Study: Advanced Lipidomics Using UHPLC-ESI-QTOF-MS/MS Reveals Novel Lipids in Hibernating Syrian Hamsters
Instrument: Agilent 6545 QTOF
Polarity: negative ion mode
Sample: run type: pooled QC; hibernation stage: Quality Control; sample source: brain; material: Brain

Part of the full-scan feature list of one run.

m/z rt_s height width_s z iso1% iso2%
411.276 288 8.4e2 12 - - -
393.299 288 1.1e3 3 - - -
405.285 288 8.2e2 60 - - -
516.301 289 8.1e2 25 - - -
304.046 289 8.1e2 21 - - -
440.374 290 2.8e3 4 1 29 -
750.482 290 8.7e2 3 1 64 -
778.501 290 9.7e2 7 1 54 -
850.522 291 9.7e2 15 - - -
412.351 291 7.9e2 36 - - -
427.342 292 4.2e3 3 1 28 -
419.311 292 1.7e3 4 1 29 -
411.347 293 2.3e3 57 - - -
101.002 293 7.4e2 29 - - -
102.974 293 1.1e3 76 - - -
439.320 293 1.0e3 24 - - -
522.276 294 1.0e3 78 - - -
383.352 295 2.5e3 10 1 39 -
421.305 295 1.5e3 5 1 32 38
834.584 295 9.0e2 5 1 53 -
916.471 296 1.8e3 5 2 92 -
865.501 296 4.0e3 4 1 53 23
519.347 297 2.6e3 38 - - -
336.326 297 8.0e2 3 - - -
1095.022 298 3.4e3 4 2 97 -
517.297 298 1.3e3 66 - - -
1084.032 298 4.5e3 4 2 108 -
1136.023 298 1.5e3 5 2 123 -
116.972 299 1.4e3 74 - - -
471.368 300 1.3e3 4 1 47 -
149.978 300 2.4e3 167 - - -
780.516 300 1.0e3 6 1 56 -
1115.018 301 3.5e3 4 2 122 -
1156.020 301 1.6e3 5 2 125 -
841.501 302 1.1e3 4 1 61 -
1167.010 302 1.0e3 4 2 142 -
1197.018 302 7.5e2 5 2 88 -
1126.010 302 1.3e3 5 2 108 -
172.956 302 7.8e2 15 - - -
405.338 304 4.7e3 3 1 24 -
669.602 304 1.7e3 4 1 49 -
641.571 304 1.3e3 4 1 51 -
520.351 304 9.8e2 31 - - -
607.421 305 2.6e3 5 1 41 -
431.334 305 8.8e2 5 - - -
497.343 305 7.6e2 3 - - -
762.506 306 8.5e2 12 - - -
176.949 308 1.2e3 33 - - -
174.953 310 9.0e2 7 - - -
834.585 310 9.5e2 6 1 51 -
850.579 310 8.8e2 5 1 62 -
929.517 311 8.6e2 4 1 55 -
804.518 313 1.1e3 8 1 50 -
865.501 313 1.0e3 3 1 60 -
461.359 313 9.2e2 5 - - -
788.522 314 1.4e3 8 1 52 -
102.964 315 1.4e3 58 - - -
1516.835 315 8.3e2 5 1 95 52
855.502 316 9.8e2 6 1 59 -
470.277 316 4.6e3 138 - - -
791.486 317 1.2e3 4 1 47 -
147.004 317 1.9e3 172 - - -
439.321 317 1.0e3 17 - - -
900.478 317 9.1e2 10 1 52 -
878.496 318 2.7e3 8 1 59 -
497.384 318 1.1e3 6 1 33 -
397.367 320 7.8e2 24 - - -
905.518 320 2.0e3 4 1 54 18
867.517 320 1.1e3 4 1 63 -
841.502 321 1.5e3 4 1 59 -
169.984 321 1.0e3 23 - - -
188.960 321 8.2e2 48 - - -
938.484 321 2.9e3 4 2 100 -
764.522 321 1.8e3 5 1 45 -
949.475 322 1.3e3 5 2 103 -
794.508 323 7.7e2 6 1 64 -
426.366 324 1.1e3 39 - - -
928.470 324 5.6e3 7 2 107 -
571.414 324 2.1e3 4 1 38 -
657.430 324 1.1e3 3 1 32 -
468.282 325 5.2e3 76 - - -
521.274 325 2.8e3 91 - - -
767.485 325 2.7e3 4 1 37 12
1542.851 325 1.9e3 5 1 90 46
800.934 325 1.3e3 4 2 69 -
1062.467 325 1.0e3 10 2 98 -
126.058 325 8.3e2 11 - - -
1051.974 325 1.7e3 10 - - -
634.409 325 1.3e3 5 1 39 -
474.430 325 1.1e3 5 - - -
1040.482 326 1.6e3 10 2 93 -
854.498 326 8.9e2 9 - - -
597.430 328 1.9e3 5 1 45 -
881.517 328 1.4e3 5 1 56 -
660.425 328 1.3e3 5 1 57 -
683.445 329 1.1e3 5 1 31 -
817.502 329 1.7e3 5 1 46 -
999.481 330 3.0e3 10 2 89 -
519.281 330 1.7e3 19 - - -
1021.464 330 1.2e3 7 1 64 -
117.019 330 9.1e2 15 - - -
425.363 330 3.2e3 53 - - -
969.471 330 2.2e3 9 2 104 -
939.465 330 1.1e3 5 - - -
743.486 330 1.1e3 4 1 36 -
981.466 330 9.5e2 4 1 54 -
514.324 330 8.4e2 36 - - -
127.054 331 2.7e3 13 - - -
1010.472 331 2.2e3 5 2 104 -
1051.473 331 1.8e3 10 1 69 -
764.522 331 1.3e3 10 - - -
1021.966 331 1.5e3 5 - - -
376.285 332 1.9e3 6 1 34 -
940.466 332 8.2e2 5 - - -
106.989 332 7.4e2 11 - - -
459.368 332 1.8e3 4 1 27 -
781.520 332 8.5e2 10 - - -
820.523 333 3.9e3 5 1 47 40
471.279 333 1.7e3 107 - - -
485.384 337 1.2e3 5 1 35 -
375.326 337 7.4e2 6 - - -
793.501 338 2.8e3 4 1 47 22
734.913 339 2.6e3 5 2 93 -
775.915 339 1.1e3 5 2 100 -
143.991 340 2.0e3 29 - - -
819.517 340 1.2e3 5 - - -
172.830 340 1.1e3 38 - - -
551.012 341 1.1e3 76 - - -
798.528 341 8.8e2 5 1 60 -
474.430 341 8.2e2 5 - - -
468.406 344 1.5e3 5 1 43 -
158.938 344 1.1e3 8 - - -
782.532 345 1.4e3 6 1 48 -
1098.047 345 1.3e3 6 2 121 -
156.943 345 1.0e3 29 - - -
1109.038 345 9.5e2 6 2 112 -
180.939 346 8.6e2 22 - - -
158.974 346 1.3e3 174 - - -
446.962 347 7.9e2 25 - - -
411.384 347 9.9e2 8 - - -
445.367 347 9.1e2 4 - - -
439.378 348 2.4e3 53 1 40 -
942.005 348 9.2e2 170 - - -
780.517 348 1.4e3 7 - - -
352.998 348 1.1e3 34 - - -
963.520 349 2.0e3 5 1 50 20
1088.033 349 1.3e3 6 2 117 -
1077.043 350 1.9e3 5 2 100 -
1045.522 350 1.1e3 4 1 50 26
1129.034 351 8.5e2 6 2 115 -
188.958 352 9.5e2 3 - - -
733.549 353 1.8e3 4 1 38 -
764.522 353 1.3e3 9 1 46 -
102.964 353 1.2e3 48 - - -
473.385 354 2.3e3 4 1 31 -
780.528 354 2.0e3 4 1 47 -
185.945 355 8.4e2 10 - - -
439.320 355 1.0e3 11 - - -
521.380 356 8.9e2 6 1 36 -
907.533 356 2.6e3 5 1 62 30
359.030 357 8.6e2 5 - - -
1043.505 359 1.2e3 4 - - -
1186.531 359 7.6e2 5 1 57 -
1021.523 360 6.2e3 5 1 51 24
1103.526 360 2.7e3 5 1 71 22
965.515 360 1.2e3 5 1 58 -
509.001 360 8.1e2 6 - - -
1185.529 361 1.4e3 5 - - -
790.536 361 9.8e2 11 1 42 -
790.502 361 8.7e2 6 1 68 -
391.357 361 1.1e3 4 1 35 -
566.477 362 2.3e3 5 - - -
792.534 363 1.2e3 6 - - -
569.451 363 9.3e2 5 1 48 -
719.486 363 1.9e3 8 1 46 -
567.481 363 8.9e2 7 - - -
188.958 364 7.5e2 6 - - -
178.944 366 9.5e2 6 - - -
804.517 367 1.9e3 6 1 53 -
806.540 367 1.7e3 8 1 41 -
1129.541 367 1.6e3 6 - - -
102.931 367 9.2e2 22 - - -
936.574 367 1.6e3 5 1 67 -
396.315 367 9.7e2 12 - - -
1211.543 367 7.9e2 6 1 63 -
1047.538 368 3.6e3 6 1 54 24
449.338 368 1.0e3 5 - - -
905.513 368 9.6e2 11 - - -
991.530 368 9.4e2 6 1 46 -
394.317 368 9.3e2 42 - - -
759.565 368 8.1e2 6 1 64 -
451.329 368 1.2e3 61 - - -
816.517 368 1.1e3 5 - - -
1130.545 368 9.4e2 5 - - -
433.368 368 8.3e2 5 - - -
947.429 368 8.1e2 6 - - -
1069.520 368 8.0e2 7 - - -
882.528 369 3.8e3 11 - - -
807.500 369 3.0e3 11 - - -
801.942 369 5.8e3 5 2 85 -
127.054 369 2.7e3 14 - - -
910.481 369 9.3e2 13 - - -
145.050 369 8.5e2 13 - - -
935.937 369 7.4e2 4 1 56 -
771.931 370 4.0e3 5 2 79 -
1626.869 370 2.1e3 5 1 85 39
499.400 370 2.0e3 5 1 38 -
187.097 370 1.2e3 94 - - -
132.922 370 1.1e3 15 - - -
393.317 370 9.3e2 41 - - -
127.076 370 8.3e2 22 - - -
806.497 370 5.8e3 11 - - -
745.501 370 4.2e3 6 1 44 15
116.928 370 2.5e3 203 - - -
1566.849 370 2.0e3 5 1 97 48
131.034 370 1.5e3 11 - - -
904.510 370 1.2e3 11 - - -
594.455 370 1.0e3 8 1 55 -
1648.851 370 9.7e2 5 1 84 67
828.479 371 1.8e3 12 1 52 -
171.065 371 1.4e3 116 - - -
395.313 371 3.0e3 29 - - -
582.368 371 1.0e3 48 - - -
936.439 371 7.6e2 4 - - -
115.920 372 1.9e3 77 - - -
851.504 372 1.9e3 5 1 54 17
830.533 372 1.7e3 6 1 61 -
482.297 372 1.1e3 57 - - -
185.081 373 9.6e2 23 - - -
933.506 373 1.1e3 5 1 51 -
859.532 374 1.3e3 7 - - -
862.558 376 9.6e2 9 1 59 -
998.513 376 9.3e2 5 - - -
854.494 377 2.4e3 13 - - -
916.509 377 2.0e3 5 1 57 27
936.496 377 1.3e3 13 1 50 -
952.500 377 1.1e3 5 2 95 -
699.478 377 9.6e2 32 - - -
780.517 378 1.3e3 5 1 47 -
180.974 379 1.5e3 130 - - -
855.497 379 1.2e3 10 1 47 -
1382.814 379 8.0e2 5 1 65 44
959.523 380 8.7e2 6 1 45 -
804.478 380 1.4e3 12 1 45 -
877.520 380 1.2e3 6 1 60 -
926.523 380 7.7e2 4 1 58 -
904.542 381 3.3e3 6 1 56 22
912.574 381 2.9e3 5 1 55 19
986.543 381 1.2e3 5 - - -
792.518 382 1.1e3 5 1 53 -
942.486 382 1.1e3 7 2 89 -
782.497 383 3.8e3 14 1 53 -
779.591 384 1.7e3 5 1 45 -
941.003 386 5.1e3 170 - - -
859.533 386 1.6e3 7 - - -
760.492 386 2.9e3 6 1 51 25
1179.734 386 8.1e2 5 1 69 -
453.394 387 2.5e3 40 - - -
860.536 387 7.9e2 6 - - -
379.358 388 1.6e3 6 1 35 -
771.517 389 3.6e3 6 1 52 -
758.497 389 1.3e3 23 - - -
972.497 389 9.4e2 6 2 122 -
838.558 390 1.4e3 6 1 44 -
974.511 390 7.6e2 7 1 51 -
931.494 390 2.3e3 13 2 123 -
892.510 390 1.5e3 5 1 62 20
830.494 390 1.4e3 13 1 63 -
154.947 390 9.9e2 19 - - -
774.513 390 8.9e2 6 1 71 -
353.213 390 8.2e2 10 - - -
188.959 392 8.2e2 9 - - -
454.397 392 9.9e2 36 - - -
767.497 392 9.7e2 5 1 52 -
871.533 393 3.6e3 6 1 61 -
171.102 393 1.5e3 78 - - -
659.464 393 2.5e3 6 1 39 -
873.539 394 8.4e2 6 - - -
848.555 395 4.1e3 6 1 52 21
170.832 395 1.6e3 56 - - -
992.532 395 1.1e3 5 1 57 -
914.542 395 7.6e2 6 1 68 -
759.496 395 4.0e3 7 - - -
970.553 395 2.3e3 6 1 57 22
1052.556 395 9.4e2 6 1 60 -
287.993 395 8.1e2 8 - - -
788.524 396 2.0e3 5 1 47 21
867.537 396 7.8e2 8 1 60 -
174.827 396 7.7e2 24 - - -
843.538 397 1.3e3 6 1 54 -
688.456 397 8.5e2 7 1 37 -
625.462 397 1.4e3 6 1 49 -
803.522 398 1.5e3 7 1 53 -
800.523 398 1.2e3 7 1 60 -
875.574 399 1.2e3 7 1 44 -
818.494 399 1.1e3 6 1 51 -
736.491 400 4.2e3 6 1 59 17
747.497 400 1.2e3 7 1 72 -
282.954 400 8.4e2 44 - - -
874.570 401 1.7e3 7 - - -
836.524 401 1.1e3 6 1 52 -
793.512 402 2.5e3 6 1 44 29
439.320 402 1.3e3 46 - - -
791.485 402 8.9e2 6 1 50 -
715.972 403 1.8e3 170 - - -
773.532 403 1.7e3 7 1 50 -
814.540 404 2.4e3 6 1 59 -
869.553 405 1.8e3 6 1 58 22
868.510 405 1.0e3 6 - - -
213.185 405 8.2e2 8 - - -
786.507 405 4.5e3 6 1 48 -
700.527 405 9.7e2 6 - - -
228.938 406 1.9e3 20 - - -
339.247 406 7.4e2 34 - - -
809.517 407 5.4e3 6 1 44 13
824.555 407 2.7e3 5 1 36 22
859.533 407 1.3e3 7 1 58 -
760.493 408 1.6e3 6 1 51 -
820.515 409 8.5e2 12 - - -
403.357 409 1.4e3 7 - - -
834.563 410 8.1e2 6 - - -
864.574 410 1.4e3 7 1 72 -
237.081 410 7.6e2 3 - - -
773.513 411 8.8e2 4 - - -
832.560 411 3.7e3 7 1 44 -
685.480 411 2.0e3 7 - - -
886.552 411 1.2e3 7 - - -
764.522 411 1.1e3 6 1 69 -
843.529 412 1.0e3 7 1 52 -
188.960 412 8.0e2 24 - - -
779.522 412 2.4e3 7 - - -
160.934 412 8.1e2 27 - - -
686.484 413 9.7e2 7 - - -
776.523 414 1.9e3 7 1 66 26
780.525 414 1.4e3 7 - - -
999.539 415 1.5e3 8 1 51 -
858.576 416 2.6e3 7 1 42 17
917.536 416 2.5e3 8 1 55 -
723.496 417 2.4e3 6 1 50 -
991.552 417 1.5e3 6 - - -
1073.555 417 9.6e2 6 1 59 -
850.570 417 9.6e2 12 1 57 -
992.554 418 9.2e2 7 1 43 -
912.561 419 9.4e2 6 - - -
790.538 420 4.8e3 7 1 51 15
762.506 421 1.9e3 7 1 58 -
551.011 421 1.1e3 39 - - -
711.496 421 9.8e2 6 - - -
265.007 421 9.3e2 15 - - -
844.547 422 9.1e2 6 - - -
101.966 422 1.9e3 58 - - -
890.563 422 1.1e3 6 1 47 -
809.510 423 3.3e3 6 - - -
146.966 423 1.8e3 33 - - -
721.501 423 3.6e3 6 1 43 -
996.009 424 5.0e3 172 - - -
226.163 424 8.1e2 4 - - -
571.468 425 2.9e3 6 1 39 -
508.473 425 1.1e3 8 1 49 -
167.975 426 1.5e3 31 - - -
943.550 426 1.1e3 9 1 66 24
622.465 426 9.8e2 6 1 36 -
717.485 426 7.8e2 6 - - -
544.449 427 1.5e3 6 1 47 -
812.528 427 8.8e2 14 - - -
814.558 427 1.2e3 7 1 55 -
394.317 429 1.2e3 9 - - -
185.154 429 1.0e3 6 - - -
529.461 429 1.8e3 5 1 39 -
383.316 429 1.0e3 9 - - -
759.500 429 7.8e2 16 - - -
232.170 429 7.6e2 6 - - -
339.247 429 7.4e2 8 - - -
843.583 430 5.1e3 6 1 49 16
925.586 430 2.6e3 6 1 57 20
410.279 430 2.0e3 8 - - -
1007.589 430 1.3e3 6 1 60 -
459.326 430 4.7e3 7 1 42 -
1213.560 430 1.6e3 5 1 69 27
1071.535 430 1.3e3 4 1 59 -
911.523 430 1.3e3 7 1 53 -
512.352 430 1.2e3 17 - - -
699.485 430 1.1e3 9 1 48 -
1075.543 430 9.8e2 4 1 64 -
787.574 430 9.3e2 12 - - -
411.276 430 9.1e2 9 - - -
1131.558 431 3.8e3 5 1 63 28
467.409 431 2.4e3 8 - - -
943.512 431 7.7e2 8 1 54 55
993.542 431 1.9e3 5 1 46 -
403.264 431 9.7e2 6 - - -
511.349 432 3.4e3 282 - - -
829.520 432 2.7e3 7 1 45 18
970.522 432 7.8e2 6 - - -
507.354 433 4.4e3 13 1 38 18
420.304 433 9.2e2 9 - - -
119.924 433 3.5e3 8 - - -
810.528 433 3.4e3 9 - - -
521.368 433 1.4e3 16 - - -
847.443 433 1.3e3 4 - - -
